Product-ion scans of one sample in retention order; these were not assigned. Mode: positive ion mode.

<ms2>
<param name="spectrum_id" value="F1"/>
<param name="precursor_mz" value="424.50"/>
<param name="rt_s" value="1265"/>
<mz_array>129.018 185.081 273.066 277.219 333.278 347.296 357.279 359.294 361.311 375.300 377.331 383.293 385.308 387.320 389.311 401.324 403.322 405.331 407.327 409.323 413.225 413.304 414.228 414.307 415.284 416.288 419.314 421.337</mz_array>
<intensity_array>17.7 25.6 27.0 17.9 34.9 22.2 52.1 20.8 21.3 48.6 27.0 20.6 25.6 38.7 20.7 23.7 54.4 62.3 20.6 18.1 44.6 75.1 24.3 47.0 100.0 23.1 40.3 41.3</intensity_array>
</ms2>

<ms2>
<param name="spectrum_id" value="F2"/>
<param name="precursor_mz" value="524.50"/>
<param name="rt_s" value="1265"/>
<mz_array>223.170 279.234 281.054 377.271 389.343 457.369 473.366 475.383 476.385 491.379 493.393 494.396 501.398 502.402 503.319 504.321 505.333 506.339 507.359 508.367 509.377 513.360 515.372 516.373 517.390 519.410 520.412 521.419</mz_array>
<intensity_array>31.5 34.2 38.0 29.5 28.1 47.9 50.1 79.2 34.7 57.5 81.9 32.2 100.0 42.7 98.7 36.5 81.1 35.0 91.5 42.0 68.8 68.8 74.9 33.5 45.5 93.9 40.4 32.1</intensity_array>
</ms2>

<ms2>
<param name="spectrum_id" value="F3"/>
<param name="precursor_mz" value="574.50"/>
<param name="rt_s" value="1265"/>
<mz_array>279.234 309.281 501.394 517.387 519.404 521.422 535.398 537.415 550.629 551.363 551.632 553.327 555.352 557.370 558.373 559.396 559.466 560.402 561.411 561.483 562.421 563.320 563.421 569.303 570.458 571.338 571.454 572.344</mz_array>
<intensity_array>52.2 34.0 36.5 25.8 49.8 29.1 29.9 40.6 79.3 52.6 40.5 31.1 45.1 84.9 30.9 100.0 37.9 50.9 25.9 37.0 30.6 33.1 30.4 44.0 47.9 49.4 25.5 25.3</intensity_array>
</ms2>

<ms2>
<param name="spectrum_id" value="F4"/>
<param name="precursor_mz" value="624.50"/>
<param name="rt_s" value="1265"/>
<mz_array>309.277 355.068 415.254 591.464 601.391 601.482 603.410 603.506 604.386 605.408 607.248 607.445 609.453 610.179 611.180 611.326 612.173 613.327 613.418 614.482 615.338 615.457 616.444 617.451 618.456 619.478 620.480 621.411</mz_array>
<intensity_array>43.1 29.9 26.1 26.7 32.3 24.6 44.2 25.9 40.2 51.7 38.0 35.2 33.1 43.3 32.9 52.6 25.8 58.0 34.7 86.9 36.4 65.0 45.5 62.7 23.4 100.0 44.1 34.0</intensity_array>
</ms2>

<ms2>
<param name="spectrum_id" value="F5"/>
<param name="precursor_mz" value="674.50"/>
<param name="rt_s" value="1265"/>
<mz_array>133.083 184.072 309.275 429.088 459.273 637.409 641.475 650.441 651.265 651.422 653.424 654.438 655.303 655.411 656.424 657.427 658.504 659.504 660.396 661.403 663.427 664.449 665.435 666.469 667.385 669.390 670.449 671.418</mz_array>
<intensity_array>13.5 30.7 24.0 11.4 24.4 10.0 9.0 14.0 8.9 31.4 39.3 10.0 8.9 20.0 8.9 21.4 100.0 69.7 10.9 28.7 44.8 26.5 21.2 12.7 9.6 17.9 19.2 17.0</intensity_array>
</ms2>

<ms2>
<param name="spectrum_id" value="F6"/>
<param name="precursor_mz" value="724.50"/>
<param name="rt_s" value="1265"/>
<mz_array>133.086 184.074 185.077 309.281 503.307 682.462 701.560 702.540 703.402 703.474 703.572 704.572 705.437 705.585 707.465 707.965 708.481 711.477 712.501 716.484 716.983 717.491 717.582 718.579 719.578 720.572 721.491 722.484</mz_array>
<intensity_array>10.5 100.0 7.0 34.0 9.0 7.2 10.6 57.6 6.9 7.4 94.5 55.6 7.9 21.9 9.3 7.5 7.3 10.6 7.6 20.9 11.7 8.4 12.7 10.1 15.0 9.8 13.1 11.0</intensity_array>
</ms2>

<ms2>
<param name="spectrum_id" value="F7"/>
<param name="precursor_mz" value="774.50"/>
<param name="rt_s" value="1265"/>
<mz_array>133.085 184.075 309.281 310.286 751.487 751.554 752.000 752.501 753.550 754.545 755.601 756.554 757.553 758.215 758.558 759.559 760.510 760.595 761.006 761.511 764.532 765.520 767.502 768.513 769.533 770.517 771.490 772.566</mz_array>
<intensity_array>13.9 100.0 86.3 17.7 12.2 14.5 23.5 36.7 11.8 18.8 12.6 92.6 59.3 15.2 35.1 19.9 78.9 12.4 57.1 39.7 20.4 19.6 69.0 51.6 26.3 22.3 15.6 17.1</intensity_array>
</ms2>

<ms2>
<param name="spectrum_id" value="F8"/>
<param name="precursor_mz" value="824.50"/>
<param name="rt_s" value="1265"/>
<mz_array>133.088 184.075 309.282 310.285 796.022 796.522 797.021 802.549 803.465 803.577 804.538 805.040 805.537 806.045 806.573 807.577 808.581 810.545 811.518 812.520 813.535 814.569 815.524 818.037 818.527 819.509 820.521 821.524</mz_array>
<intensity_array>12.3 34.1 75.9 21.3 23.0 17.5 12.3 18.1 23.1 12.6 100.0 62.5 45.2 15.8 79.2 49.9 25.5 24.8 33.9 18.2 11.6 18.2 14.7 22.3 60.8 22.6 27.1 20.6</intensity_array>
</ms2>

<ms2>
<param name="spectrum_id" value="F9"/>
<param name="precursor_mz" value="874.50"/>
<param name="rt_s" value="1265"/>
<mz_array>309.276 599.505 603.529 627.530 851.515 852.538 853.583 854.557 855.546 856.543 857.545 858.583 859.018 859.528 861.506 862.064 862.557 866.539 867.523 868.569 869.485 869.999 870.504 870.572 871.072 871.573 872.075 872.558</mz_array>
<intensity_array>61.2 25.0 35.9 22.8 19.6 27.8 31.9 23.8 88.1 42.6 27.9 25.4 26.2 27.9 19.3 28.3 23.0 17.3 26.8 25.1 48.3 32.2 30.5 100.0 87.8 59.7 28.9 36.8</intensity_array>
</ms2>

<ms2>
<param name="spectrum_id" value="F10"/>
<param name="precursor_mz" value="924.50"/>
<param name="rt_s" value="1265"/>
<mz_array>309.279 499.283 553.324 625.515 627.536 628.540 887.575 888.572 900.583 901.531 903.043 904.434 905.533 906.545 907.565 908.496 908.616 909.551 911.547 913.513 913.642 914.015 914.515 914.599 915.113 915.605 919.580 921.994</mz_array>
<intensity_array>39.0 27.7 39.2 27.4 100.0 38.3 32.5 30.8 29.4 35.4 39.7 25.9 48.5 37.2 40.6 27.6 28.7 36.4 35.6 90.8 32.1 41.8 29.6 73.7 60.8 40.0 27.7 48.0</intensity_array>
</ms2>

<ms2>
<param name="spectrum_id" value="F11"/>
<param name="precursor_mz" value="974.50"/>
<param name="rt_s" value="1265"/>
<mz_array>503.311 505.327 507.348 523.334 525.336 529.324 531.320 533.323 569.317 571.331 587.299 607.254 951.515 954.415 954.591 955.634 957.551 958.062 958.546 959.110 959.570 961.681 964.721 965.701 966.515 967.704 969.448 970.674</mz_array>
<intensity_array>59.2 81.3 55.0 50.1 53.6 45.9 53.9 61.8 55.9 52.5 41.5 54.0 49.7 42.1 66.2 58.7 54.5 64.7 75.4 52.9 46.7 40.8 100.0 89.5 45.2 46.9 48.7 50.2</intensity_array>
</ms2>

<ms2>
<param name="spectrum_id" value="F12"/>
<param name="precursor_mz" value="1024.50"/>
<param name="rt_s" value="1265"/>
<mz_array>541.281 543.293 545.302 561.297 567.290 569.314 571.312 613.338 631.308 1000.611 1001.597 1002.068 1002.573 1003.582 1006.538 1007.589 1007.692 1008.610 1009.650 1010.585 1013.554 1015.647 1016.512 1016.658 1017.602 1017.717 1020.477 1021.639</mz_array>
<intensity_array>68.3 49.5 61.6 62.3 50.8 55.8 70.3 90.7 49.8 53.1 69.5 72.0 100.0 60.4 95.4 69.7 49.0 53.5 60.4 67.7 53.8 75.1 51.1 56.1 74.9 53.9 63.2 63.3</intensity_array>
</ms2>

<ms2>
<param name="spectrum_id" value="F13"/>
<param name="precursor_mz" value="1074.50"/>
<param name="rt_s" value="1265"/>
<mz_array>531.356 569.298 573.347 575.395 576.370 597.356 613.327 617.321 1051.627 1052.552 1053.679 1055.616 1056.429 1057.657 1058.665 1059.631 1059.898 1061.689 1062.580 1062.665 1062.741 1065.591 1066.601 1067.638 1069.742 1070.692 1071.683 1072.583</mz_array>
<intensity_array>35.9 40.1 46.1 41.8 37.4 64.6 44.6 44.4 40.8 42.8 52.8 62.5 58.1 91.9 42.8 60.4 52.5 66.4 46.7 42.9 37.3 46.9 43.0 100.0 35.3 45.0 58.6 35.2</intensity_array>
</ms2>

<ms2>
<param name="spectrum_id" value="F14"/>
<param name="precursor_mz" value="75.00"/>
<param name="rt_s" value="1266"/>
<mz_array>51.024 53.003 53.039 59.049 60.050 61.030 65.040 69.044 70.064 72.081</mz_array>
<intensity_array>4.8 11.9 3.9 100.0 5.9 12.9 4.8 8.2 4.9 4.3</intensity_array>
</ms2>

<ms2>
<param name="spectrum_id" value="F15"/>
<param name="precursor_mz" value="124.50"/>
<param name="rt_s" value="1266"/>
<mz_array>53.040 55.054 58.064 59.048 61.028 62.926 65.038 72.082 73.063 77.037 79.053 91.054 92.046 93.033 93.054 100.073 103.053 107.069 108.082 109.006 109.071 114.089 116.060 118.085 120.082 121.028 121.073 122.092</mz_array>
<intensity_array>10.5 12.7 60.4 100.0 19.7 11.5 44.6 30.7 31.7 18.4 16.6 22.0 13.8 16.0 16.0 13.9 16.2 18.2 14.5 20.7 10.1 10.3 13.8 91.7 10.6 43.6 10.6 19.5</intensity_array>
</ms2>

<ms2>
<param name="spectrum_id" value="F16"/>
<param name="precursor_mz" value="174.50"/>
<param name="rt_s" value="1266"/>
<mz_array>55.054 67.053 73.063 77.038 79.055 81.069 91.054 93.068 102.090 105.070 107.082 112.895 118.086 130.073 135.040 135.115 149.023 153.084 157.071 158.097 158.153 159.158 161.095 162.115 163.041 167.108 169.123 172.115</mz_array>
<intensity_array>9.3 13.6 10.4 12.3 9.2 12.0 12.5 9.7 12.0 14.3 12.6 9.2 9.0 11.2 14.8 21.4 50.0 9.5 13.4 13.0 100.0 14.4 9.4 18.2 11.4 9.6 8.8 10.5</intensity_array>
</ms2>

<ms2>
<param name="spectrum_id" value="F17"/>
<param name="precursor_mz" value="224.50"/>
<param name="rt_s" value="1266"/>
<mz_array>57.068 67.053 69.070 81.071 93.070 95.086 109.102 111.117 131.086 133.099 135.114 145.100 149.022 158.029 159.064 161.133 163.150 175.144 177.058 203.143 205.157 206.163 207.033 207.173 214.091 217.105 219.175 220.182</mz_array>
<intensity_array>11.3 15.9 11.2 17.7 16.2 14.6 11.7 11.3 12.8 23.8 14.0 14.7 100.0 11.6 27.4 13.3 16.9 12.2 12.9 11.4 88.3 18.4 11.7 15.1 11.5 15.4 22.6 29.6</intensity_array>
</ms2>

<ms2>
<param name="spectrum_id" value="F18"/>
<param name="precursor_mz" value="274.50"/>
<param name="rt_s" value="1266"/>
<mz_array>57.070 67.055 81.070 121.029 149.023 150.027 205.085 256.299 263.236 270.278</mz_array>
<intensity_array>3.8 3.1 3.2 3.5 100.0 10.9 6.3 5.4 3.0 4.9</intensity_array>
</ms2>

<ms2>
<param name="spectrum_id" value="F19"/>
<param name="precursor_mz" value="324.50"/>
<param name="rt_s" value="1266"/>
<mz_array>81.067 91.053 95.085 107.076 111.115 112.894 133.099 139.002 147.081 149.133 151.097 157.013 246.230 249.188 253.212 277.217 281.249 285.231 289.273 291.205 295.264 304.298 305.126 305.251 307.252 311.256 314.344 319.282</mz_array>
<intensity_array>38.8 30.6 33.8 45.7 32.0 45.4 35.6 77.3 59.1 30.5 54.1 44.7 33.5 36.3 34.9 54.4 48.7 60.9 44.5 34.1 35.8 90.3 100.0 43.5 35.2 48.2 36.7 49.9</intensity_array>
</ms2>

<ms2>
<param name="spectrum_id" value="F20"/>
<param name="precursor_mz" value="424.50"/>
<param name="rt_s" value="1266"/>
<mz_array>185.081 273.068 291.229 333.279 347.294 357.281 361.312 375.304 377.331 385.311 387.323 401.312 403.329 404.332 405.334 406.345 407.335 411.325 413.224 413.309 414.228 414.309 415.287 415.350 416.287 417.315 419.316 421.339</mz_array>
<intensity_array>40.2 46.9 31.9 36.3 27.7 52.9 38.0 55.3 29.5 39.9 58.3 50.9 84.6 30.7 83.2 34.4 29.9 33.6 67.2 100.0 27.5 45.5 98.2 42.8 36.6 48.2 49.7 63.0</intensity_array>
</ms2>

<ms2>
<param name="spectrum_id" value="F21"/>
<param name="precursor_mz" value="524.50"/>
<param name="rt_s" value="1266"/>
<mz_array>279.232 281.052 389.341 457.371 473.364 475.382 476.386 491.376 492.376 493.391 494.393 501.395 502.400 503.316 504.322 505.332 506.333 507.358 508.363 509.366 511.359 513.353 515.373 516.378 517.384 519.406 520.407 521.417</mz_array>
<intensity_array>24.9 24.6 26.2 38.7 35.1 64.7 24.9 42.6 23.6 55.9 24.6 100.0 37.3 88.9 32.3 88.2 31.4 76.9 35.4 64.7 31.5 56.8 71.1 30.4 40.5 84.7 33.7 34.5</intensity_array>
</ms2>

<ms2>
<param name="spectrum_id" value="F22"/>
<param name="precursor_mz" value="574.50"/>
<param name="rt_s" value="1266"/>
<mz_array>279.232 309.280 501.396 517.390 519.404 521.418 535.399 537.416 550.628 551.363 551.629 553.329 555.349 557.368 558.371 559.398 559.465 560.399 561.411 561.481 562.418 563.324 563.428 567.286 569.302 570.458 571.338 571.446</mz_array>
<intensity_array>58.5 37.0 46.1 36.7 69.3 42.9 36.5 45.2 86.3 39.9 48.4 36.6 52.0 100.0 51.2 99.4 60.1 42.8 47.0 41.9 43.6 30.0 45.5 35.5 59.5 59.1 55.4 30.4</intensity_array>
</ms2>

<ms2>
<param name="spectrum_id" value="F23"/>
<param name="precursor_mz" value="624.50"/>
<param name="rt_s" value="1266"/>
<mz_array>309.277 355.069 415.251 601.384 603.407 604.395 605.418 607.246 607.436 609.298 609.453 610.182 611.179 611.346 612.179 613.326 613.423 614.482 615.331 615.452 616.348 616.453 617.373 617.455 618.450 619.477 620.475 621.404</mz_array>
<intensity_array>40.3 28.2 31.0 38.0 53.5 36.5 44.0 40.1 29.6 33.8 33.6 44.4 31.4 47.3 24.6 65.4 36.2 89.6 25.6 84.6 22.8 42.1 23.4 63.3 29.6 100.0 35.7 31.2</intensity_array>
</ms2>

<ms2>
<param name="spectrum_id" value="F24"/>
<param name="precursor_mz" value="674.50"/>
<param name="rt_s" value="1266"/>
<mz_array>133.085 184.072 309.280 459.280 650.442 651.256 651.456 652.456 653.389 653.438 654.441 655.424 656.393 657.434 658.510 659.404 659.509 660.516 661.409 662.400 663.429 664.435 665.422 667.374 669.406 670.441 671.433 672.460</mz_array>
<intensity_array>11.6 26.3 27.8 22.1 27.0 13.9 21.3 17.4 11.6 27.1 18.8 27.4 11.2 53.3 100.0 21.1 48.3 14.6 15.0 11.2 66.0 29.3 37.3 16.5 23.1 13.7 21.6 14.6</intensity_array>
</ms2>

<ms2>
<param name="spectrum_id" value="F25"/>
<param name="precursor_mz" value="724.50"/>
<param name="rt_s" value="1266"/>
<mz_array>133.085 184.073 309.278 310.284 503.309 682.460 701.385 701.561 702.534 703.570 704.575 705.411 705.518 705.577 706.522 707.477 707.961 708.465 709.452 711.487 715.545 716.477 716.986 717.476 717.559 718.543 719.563 720.576</mz_array>
<intensity_array>10.0 99.5 31.6 6.8 8.9 7.4 12.3 15.1 52.9 100.0 53.5 6.7 8.2 12.4 6.9 8.5 8.7 13.0 9.2 13.2 7.8 20.6 13.1 8.1 9.5 8.4 21.1 9.4</intensity_array>
</ms2>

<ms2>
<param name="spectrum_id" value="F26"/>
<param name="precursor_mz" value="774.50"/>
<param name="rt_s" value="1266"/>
<mz_array>133.086 184.074 309.281 310.284 751.560 751.995 752.496 753.508 754.542 755.555 756.553 757.550 758.229 758.562 759.563 760.513 761.013 761.508 762.017 762.532 765.504 766.540 767.509 768.511 769.536 770.511 771.480 772.559</mz_array>
<intensity_array>13.6 98.8 73.5 23.0 14.2 23.5 35.6 17.4 21.9 20.0 100.0 56.6 17.2 30.2 24.9 79.6 48.4 23.8 14.3 14.1 15.1 16.3 44.6 61.6 29.1 18.5 15.9 29.1</intensity_array>
</ms2>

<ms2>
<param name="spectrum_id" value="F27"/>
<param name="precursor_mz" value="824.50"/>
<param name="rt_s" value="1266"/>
<mz_array>133.085 184.071 309.277 310.281 550.512 796.016 796.514 802.503 803.465 803.573 804.537 805.030 805.534 806.030 806.568 807.563 808.567 809.558 810.539 811.515 812.523 813.549 816.588 818.039 818.516 819.524 820.534 821.539</mz_array>
<intensity_array>12.8 37.9 76.2 21.7 10.9 21.7 15.1 14.3 18.3 10.6 100.0 68.8 67.3 12.4 94.4 50.0 13.4 14.2 15.0 25.8 22.3 16.4 12.9 19.4 59.8 20.0 21.3 11.1</intensity_array>
</ms2>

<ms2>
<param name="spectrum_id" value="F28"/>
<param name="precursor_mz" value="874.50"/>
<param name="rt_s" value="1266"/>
<mz_array>309.277 575.505 599.499 601.512 603.536 627.534 850.577 852.522 854.556 855.553 856.553 857.541 859.040 859.522 860.529 861.503 862.057 862.524 862.578 863.594 864.533 866.531 869.488 869.990 870.566 871.078 871.578 872.542</mz_array>
<intensity_array>42.5 10.6 11.8 10.6 17.5 12.7 11.2 10.7 13.8 53.3 20.2 10.7 19.1 26.8 20.0 14.7 23.1 11.6 11.8 13.5 14.1 13.9 45.3 31.1 100.0 52.3 40.2 17.6</intensity_array>
</ms2>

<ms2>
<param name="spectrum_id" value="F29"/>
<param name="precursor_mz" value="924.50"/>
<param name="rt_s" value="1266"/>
<mz_array>309.278 625.516 627.529 628.535 900.578 901.511 902.526 903.058 903.545 904.564 905.527 906.477 906.564 907.087 907.495 909.541 910.581 913.504 914.013 914.516 914.580 915.089 915.591 916.458 916.608 919.481 921.983 922.592</mz_array>
<intensity_array>38.0 27.8 96.4 43.1 41.5 67.8 39.4 40.6 64.9 36.5 27.4 38.6 37.7 44.5 34.4 39.7 29.6 100.0 89.4 36.8 93.7 83.6 28.6 30.4 27.5 49.0 30.7 45.9</intensity_array>
</ms2>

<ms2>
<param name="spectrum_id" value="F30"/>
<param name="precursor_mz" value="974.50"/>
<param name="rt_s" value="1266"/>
<mz_array>505.332 525.292 529.310 543.283 545.297 555.350 571.334 952.494 953.040 954.653 956.590 957.547 958.047 959.048 959.119 959.642 961.570 962.512 962.687 963.479 963.559 964.491 964.711 965.538 965.693 968.675 969.674 972.659</mz_array>
<intensity_array>42.9 38.0 55.7 34.6 50.4 31.0 32.5 49.7 45.7 36.6 40.7 80.3 100.0 32.9 46.0 47.3 36.8 38.1 39.4 34.3 39.6 48.6 80.5 63.3 75.2 43.7 40.9 59.3</intensity_array>
</ms2>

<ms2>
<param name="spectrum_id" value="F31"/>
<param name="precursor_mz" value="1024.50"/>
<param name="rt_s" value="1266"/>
<mz_array>529.293 537.254 541.266 543.274 545.292 547.275 547.330 567.283 569.301 587.315 597.352 1001.513 1001.582 1001.669 1002.067 1002.592 1004.566 1005.466 1006.720 1007.659 1008.611 1011.643 1013.614 1015.628 1017.324 1018.555 1021.593 1021.717</mz_array>
<intensity_array>40.6 36.1 43.4 47.9 47.0 43.8 37.8 87.8 58.6 42.7 40.7 38.9 45.0 48.0 77.9 93.2 48.3 40.2 40.2 100.0 37.6 43.7 53.1 54.7 56.2 37.5 42.3 59.6</intensity_array>
</ms2>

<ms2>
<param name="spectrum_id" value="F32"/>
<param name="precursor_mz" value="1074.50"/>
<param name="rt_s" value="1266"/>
<mz_array>567.281 569.290 573.357 607.260 610.305 613.334 1050.728 1051.535 1052.649 1053.646 1056.526 1056.831 1057.652 1060.690 1061.530 1061.627 1061.688 1062.636 1063.093 1063.746 1064.738 1065.603 1065.675 1066.519 1067.633 1068.599 1069.629 1071.692</mz_array>
<intensity_array>61.6 54.9 67.1 63.6 48.0 64.2 49.5 68.0 45.2 56.5 54.5 76.7 100.0 88.5 45.5 52.3 59.2 81.9 61.5 45.5 45.4 54.4 82.2 66.2 95.7 45.6 82.4 50.3</intensity_array>
</ms2>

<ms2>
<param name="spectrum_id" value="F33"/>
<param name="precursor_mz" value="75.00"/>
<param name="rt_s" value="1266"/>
<mz_array>52.026 53.001 53.038 55.053 56.048 57.034 59.048 60.047 60.080 61.028 65.036 69.044 70.063 72.082</mz_array>
<intensity_array>4.0 19.1 5.9 3.2 3.2 4.7 100.0 7.4 5.0 8.2 4.0 8.5 5.2 5.0</intensity_array>
</ms2>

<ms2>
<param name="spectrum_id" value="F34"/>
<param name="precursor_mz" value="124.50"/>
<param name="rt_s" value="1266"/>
<mz_array>53.036 55.053 58.063 59.048 59.071 60.048 61.027 65.037 67.049 70.063 72.080 73.064 77.037 79.053 80.048 81.068 85.068 89.057 91.052 93.062 106.063 107.061 108.079 114.089 118.084 121.026 121.086 122.095</mz_array>
<intensity_array>10.3 16.9 47.4 100.0 13.9 8.8 10.6 52.2 12.5 10.5 14.8 36.8 26.2 14.5 13.6 12.2 12.0 19.4 16.6 17.3 10.6 16.2 18.0 14.5 72.8 46.3 10.1 18.6</intensity_array>
</ms2>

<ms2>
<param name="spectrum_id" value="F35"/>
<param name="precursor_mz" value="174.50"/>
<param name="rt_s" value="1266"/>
<mz_array>57.069 59.048 77.040 81.071 91.054 93.067 105.071 107.053 109.099 112.896 118.088 120.081 121.029 133.068 133.101 135.046 135.102 136.085 149.021 150.027 151.036 153.074 156.080 158.094 158.154 159.157 163.038 170.098</mz_array>
<intensity_array>9.2 9.4 11.2 11.2 9.8 12.0 9.1 7.2 7.9 11.2 10.5 9.2 8.6 10.3 10.3 10.7 8.8 7.2 28.4 9.9 8.3 8.0 7.4 11.0 100.0 18.8 7.6 11.7</intensity_array>
</ms2>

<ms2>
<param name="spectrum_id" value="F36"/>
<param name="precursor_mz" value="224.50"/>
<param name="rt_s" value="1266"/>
<mz_array>67.054 81.071 91.055 93.068 95.086 107.086 119.088 121.027 121.103 131.086 133.099 145.102 148.111 149.023 159.065 163.144 175.146 177.058 201.119 203.141 205.158 206.157 207.034 207.167 214.088 217.110 219.175 220.183</mz_array>
<intensity_array>16.4 19.4 13.9 18.4 14.9 17.0 17.5 13.7 15.9 16.5 18.7 17.8 13.7 100.0 25.0 17.7 13.7 18.5 15.5 19.4 98.8 15.6 22.9 14.9 19.4 19.6 23.1 27.1</intensity_array>
</ms2>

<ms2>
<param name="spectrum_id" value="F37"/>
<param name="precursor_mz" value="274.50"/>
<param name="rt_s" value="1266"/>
<mz_array>57.070 81.070 95.085 121.029 149.024 150.027 205.085 251.201 256.300 270.278</mz_array>
<intensity_array>4.7 4.1 3.7 3.7 100.0 10.9 7.2 3.3 5.4 4.0</intensity_array>
</ms2>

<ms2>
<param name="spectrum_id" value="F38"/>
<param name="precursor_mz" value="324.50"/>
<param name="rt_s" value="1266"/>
<mz_array>95.084 111.117 121.100 123.117 133.100 139.002 147.079 149.130 151.096 157.010 161.133 197.926 253.215 263.236 267.211 277.217 281.245 295.259 301.142 304.300 305.126 307.129 309.240 311.252 312.356 313.240 317.125 319.274</mz_array>
<intensity_array>26.1 25.7 30.5 28.6 25.3 67.3 49.8 24.4 35.2 49.1 25.5 26.2 36.4 44.8 26.5 39.7 35.2 34.4 38.0 100.0 58.3 24.1 41.8 75.8 31.1 49.8 26.3 36.6</intensity_array>
</ms2>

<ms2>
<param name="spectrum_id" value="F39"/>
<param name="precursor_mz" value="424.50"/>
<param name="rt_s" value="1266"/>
<mz_array>129.018 185.082 273.068 333.277 357.279 359.288 361.311 375.299 377.312 383.298 385.308 387.321 389.320 401.320 403.325 404.326 405.333 407.327 411.329 413.225 413.305 414.309 415.283 415.350 416.289 419.314 421.335 422.343</mz_array>
<intensity_array>26.2 33.1 37.5 36.7 80.5 35.9 38.3 80.8 32.8 29.1 51.5 48.2 33.9 32.2 81.9 26.6 76.5 26.6 28.6 64.7 74.0 45.3 100.0 30.1 26.4 54.6 59.7 28.4</intensity_array>
</ms2>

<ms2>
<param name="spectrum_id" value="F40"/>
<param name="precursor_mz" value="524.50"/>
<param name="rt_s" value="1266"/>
<mz_array>279.229 281.053 377.269 439.357 455.350 457.366 473.362 475.378 476.381 491.372 493.388 501.394 502.393 503.315 504.320 505.326 506.327 507.356 508.356 509.372 513.355 514.351 515.368 516.369 517.388 519.404 520.408 521.418</mz_array>
<intensity_array>32.2 32.9 32.8 32.2 29.4 58.5 47.9 81.0 36.5 53.6 74.7 100.0 42.9 93.5 37.5 80.9 30.4 78.3 34.2 61.3 75.0 32.6 96.4 31.6 43.5 91.9 41.7 35.8</intensity_array>
</ms2>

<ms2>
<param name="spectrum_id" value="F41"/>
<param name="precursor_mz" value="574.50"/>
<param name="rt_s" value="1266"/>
<mz_array>279.230 309.278 371.227 501.389 519.395 537.411 550.357 550.625 551.364 551.629 552.371 553.327 555.345 557.365 558.363 559.392 559.464 560.397 561.405 561.481 562.415 563.415 564.401 567.282 569.297 570.457 571.330 571.447</mz_array>
<intensity_array>47.8 36.2 26.0 25.5 33.9 31.2 26.7 96.2 36.8 47.1 31.8 35.0 46.1 94.0 38.9 100.0 48.3 49.3 43.0 37.7 32.1 31.2 25.4 38.3 61.3 56.2 46.5 25.3</intensity_array>
</ms2>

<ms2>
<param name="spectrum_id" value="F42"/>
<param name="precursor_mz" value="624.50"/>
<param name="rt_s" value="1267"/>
<mz_array>309.281 355.071 415.255 601.400 603.412 603.508 604.389 605.419 606.441 607.252 607.435 609.275 609.451 610.182 611.183 611.342 613.328 614.329 614.485 615.343 615.452 616.459 617.464 618.454 619.485 620.479 621.406 621.468</mz_array>
<intensity_array>42.7 39.6 25.5 30.4 43.0 35.0 28.8 48.6 26.4 38.0 33.0 28.9 43.6 49.3 37.5 49.1 62.0 24.7 100.0 36.7 88.2 42.7 67.6 33.4 85.3 55.9 24.8 26.7</intensity_array>
</ms2>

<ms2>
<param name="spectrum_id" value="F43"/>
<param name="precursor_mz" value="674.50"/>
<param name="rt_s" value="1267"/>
<mz_array>133.086 184.074 309.280 459.278 650.441 651.293 651.443 653.280 653.432 654.435 655.420 656.429 657.435 658.513 659.394 659.516 660.417 661.415 661.495 663.429 664.440 665.448 666.458 667.452 668.410 669.402 670.466 671.415</mz_array>
<intensity_array>18.4 29.3 22.0 19.7 27.8 13.7 32.6 13.1 53.0 19.8 30.2 12.7 41.4 100.0 18.3 52.3 14.8 26.8 14.6 59.3 31.3 28.9 19.4 12.3 16.7 19.3 18.5 29.3</intensity_array>
</ms2>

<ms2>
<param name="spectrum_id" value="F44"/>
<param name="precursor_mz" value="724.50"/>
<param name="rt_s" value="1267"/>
<mz_array>133.086 184.072 309.278 310.282 503.304 701.389 701.551 702.538 703.465 703.570 704.579 705.417 705.577 706.495 707.464 707.968 708.470 709.449 711.497 715.425 716.486 716.984 717.489 717.574 718.543 719.577 720.546 722.493</mz_array>
<intensity_array>8.0 100.0 36.2 7.6 7.2 12.3 15.1 47.3 7.2 91.5 53.5 9.6 15.4 9.1 10.0 7.8 9.4 9.4 9.7 7.2 26.1 11.7 13.8 12.9 14.6 12.3 14.6 7.2</intensity_array>
</ms2>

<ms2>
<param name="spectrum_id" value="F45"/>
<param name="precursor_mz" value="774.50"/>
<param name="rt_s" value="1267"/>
<mz_array>133.084 184.071 309.276 310.278 751.555 751.992 752.495 753.495 754.534 755.521 756.543 757.550 758.548 759.427 759.553 760.502 761.003 761.506 762.521 764.546 765.500 766.655 767.496 768.514 769.506 770.510 772.557 774.507</mz_array>
<intensity_array>16.0 100.0 87.4 18.0 14.3 21.2 35.3 21.5 25.5 25.4 92.8 64.3 42.4 12.6 18.1 86.1 47.6 39.9 16.8 18.8 26.5 11.7 49.0 54.1 32.1 24.5 33.7 29.2</intensity_array>
</ms2>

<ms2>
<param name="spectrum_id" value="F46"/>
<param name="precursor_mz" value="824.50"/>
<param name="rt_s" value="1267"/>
<mz_array>133.084 184.071 309.278 310.278 796.016 796.524 802.520 803.447 804.532 805.029 805.534 806.034 806.567 807.571 808.573 809.508 810.562 811.516 812.513 814.561 815.513 815.669 816.560 818.030 818.520 819.521 820.510 821.530</mz_array>
<intensity_array>13.4 39.9 96.4 22.3 19.2 18.1 15.1 13.8 100.0 61.6 50.1 13.4 89.4 51.8 23.1 16.1 16.8 28.2 16.3 11.8 16.7 12.7 11.6 23.9 55.5 34.3 31.2 23.0</intensity_array>
</ms2>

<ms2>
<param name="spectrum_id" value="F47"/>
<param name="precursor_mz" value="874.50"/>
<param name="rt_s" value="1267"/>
<mz_array>309.280 575.504 599.510 601.518 603.537 627.534 850.538 852.490 853.538 854.533 855.538 856.555 857.546 859.023 859.535 860.535 861.667 862.051 862.523 863.040 863.546 866.510 869.488 869.985 870.558 871.070 871.576 872.526</mz_array>
<intensity_array>31.3 13.2 18.0 12.1 26.1 18.4 15.4 12.3 22.8 13.0 55.1 28.5 25.9 12.3 35.5 13.3 15.5 17.2 24.7 12.1 18.4 15.6 38.6 34.5 100.0 56.2 41.1 19.5</intensity_array>
</ms2>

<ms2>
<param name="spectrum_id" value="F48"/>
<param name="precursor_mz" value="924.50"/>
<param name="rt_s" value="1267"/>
<mz_array>309.283 503.317 513.304 541.262 627.534 628.534 900.559 901.550 903.059 903.547 904.081 904.581 905.527 906.035 906.267 906.469 907.522 909.557 910.562 912.452 912.616 913.519 914.011 914.511 914.595 915.094 915.585 916.590</mz_array>
<intensity_array>40.5 27.4 30.1 30.1 88.4 41.9 38.0 61.3 42.4 80.4 30.2 32.4 46.9 30.2 28.0 59.4 48.1 60.4 48.1 41.4 30.2 100.0 94.4 38.2 79.8 72.9 43.9 27.0</intensity_array>
</ms2>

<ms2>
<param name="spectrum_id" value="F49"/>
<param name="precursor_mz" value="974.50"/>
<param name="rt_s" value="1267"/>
<mz_array>499.272 503.312 505.327 507.360 525.306 529.333 950.553 950.689 951.495 951.638 952.677 954.846 955.807 957.544 958.059 958.624 959.069 959.664 960.131 960.530 963.467 963.594 964.730 965.507 968.622 969.606 969.677 972.612</mz_array>
<intensity_array>46.6 56.2 44.7 35.2 43.4 57.7 40.7 36.5 74.3 46.7 37.8 57.1 34.9 89.3 73.1 74.7 39.6 48.3 39.6 46.8 42.6 60.0 100.0 44.3 39.6 51.5 42.8 56.0</intensity_array>
</ms2>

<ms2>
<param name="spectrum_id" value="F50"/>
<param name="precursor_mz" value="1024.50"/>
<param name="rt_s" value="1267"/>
<mz_array>507.353 513.352 523.330 529.327 531.340 533.367 543.272 547.337 549.346 559.413 561.289 561.394 568.283 569.293 575.367 577.401 587.302 613.309 1001.580 1001.693 1002.629 1006.660 1007.620 1008.528 1013.672 1016.599 1020.666 1021.689</mz_array>
<intensity_array>50.2 63.2 69.1 65.4 75.4 53.0 82.0 66.7 59.6 48.6 58.8 43.0 48.8 59.2 84.2 63.9 48.2 65.6 65.2 45.8 72.7 57.5 100.0 47.8 67.1 48.2 66.0 56.1</intensity_array>
</ms2>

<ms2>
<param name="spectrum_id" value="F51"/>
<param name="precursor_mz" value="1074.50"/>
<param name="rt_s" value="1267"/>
<mz_array>543.287 569.301 577.378 593.262 595.336 607.311 615.348 1051.587 1052.555 1054.871 1055.631 1055.734 1056.611 1057.635 1058.706 1059.531 1059.695 1060.645 1061.562 1061.662 1062.698 1065.649 1067.658 1067.807 1068.652 1068.831 1069.601</mz_array>
<intensity_array>40.1 68.1 52.8 38.9 47.3 40.9 54.6 69.1 51.5 47.6 49.8 76.0 60.6 75.7 45.5 49.6 93.4 60.5 75.8 86.9 100.0 41.1 63.2 47.7 52.1 54.3 43.5</intensity_array>
</ms2>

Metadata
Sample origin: Homo sapiens
MS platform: TripleTOF 5600+
Sample: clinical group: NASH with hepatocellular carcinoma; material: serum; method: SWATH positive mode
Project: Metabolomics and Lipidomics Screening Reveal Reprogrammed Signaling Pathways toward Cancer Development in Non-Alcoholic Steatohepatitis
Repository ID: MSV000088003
